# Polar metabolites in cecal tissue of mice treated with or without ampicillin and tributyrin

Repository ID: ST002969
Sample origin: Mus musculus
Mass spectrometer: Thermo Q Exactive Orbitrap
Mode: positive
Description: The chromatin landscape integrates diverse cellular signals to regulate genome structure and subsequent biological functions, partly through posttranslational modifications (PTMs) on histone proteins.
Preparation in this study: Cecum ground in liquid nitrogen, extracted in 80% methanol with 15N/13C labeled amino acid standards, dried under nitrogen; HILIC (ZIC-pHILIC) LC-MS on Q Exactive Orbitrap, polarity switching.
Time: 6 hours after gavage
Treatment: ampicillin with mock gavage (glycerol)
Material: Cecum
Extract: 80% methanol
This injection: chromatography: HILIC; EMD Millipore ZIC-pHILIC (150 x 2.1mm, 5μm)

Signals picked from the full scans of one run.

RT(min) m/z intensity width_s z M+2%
2.63 253.165 1.7e5 11 - -
2.63 270.191 1.2e5 22 - -
2.63 135.065 1.0e5 9 - -
2.63 190.144 1.0e5 14 - -
2.63 276.196 9.4e4 23 - -
2.63 156.102 9.0e4 22 - -
2.63 141.102 8.6e4 13 - -
2.63 269.211 7.7e4 11 - -
2.63 257.222 7.7e4 11 - -
2.63 200.128 7.5e4 16 - -
2.63 169.134 6.9e4 22 - -
2.64 815.690 4.4e5 22 - -
2.64 717.590 3.5e5 18 - -
2.64 664.454 2.9e5 18 - -
2.64 648.423 2.7e5 13 - -
2.64 815.561 2.3e5 13 - -
2.64 453.368 2.1e5 7 - -
2.64 460.269 1.8e5 22 - -
2.64 660.423 1.3e5 7 - -
2.64 472.274 1.2e5 7 - -
2.66 158.118 2.9e5 14 - -
2.66 353.232 2.8e5 20 1 -
2.66 253.155 2.5e5 23 - -
2.66 234.134 1.5e5 11 - -
2.66 264.139 1.3e5 11 - -
2.66 89.059 1.2e5 23 - -
2.66 167.107 1.1e5 30 - -
2.66 134.081 9.0e4 22 - -
2.66 196.145 8.7e4 14 - -
2.66 160.097 6.9e4 14 - -
2.67 622.408 7.1e5 16 - -
2.67 636.423 6.1e5 14 - -
2.67 733.610 4.6e5 18 - -
2.67 605.549 3.8e5 20 - -
2.67 506.317 2.4e5 13 - -
2.67 677.457 2.3e5 7 - -
2.67 577.372 1.5e5 11 - -
2.69 219.113 8.1e5 11 1 -
2.69 290.269 4.1e5 14 1 -
2.69 209.138 2.9e5 9 - -
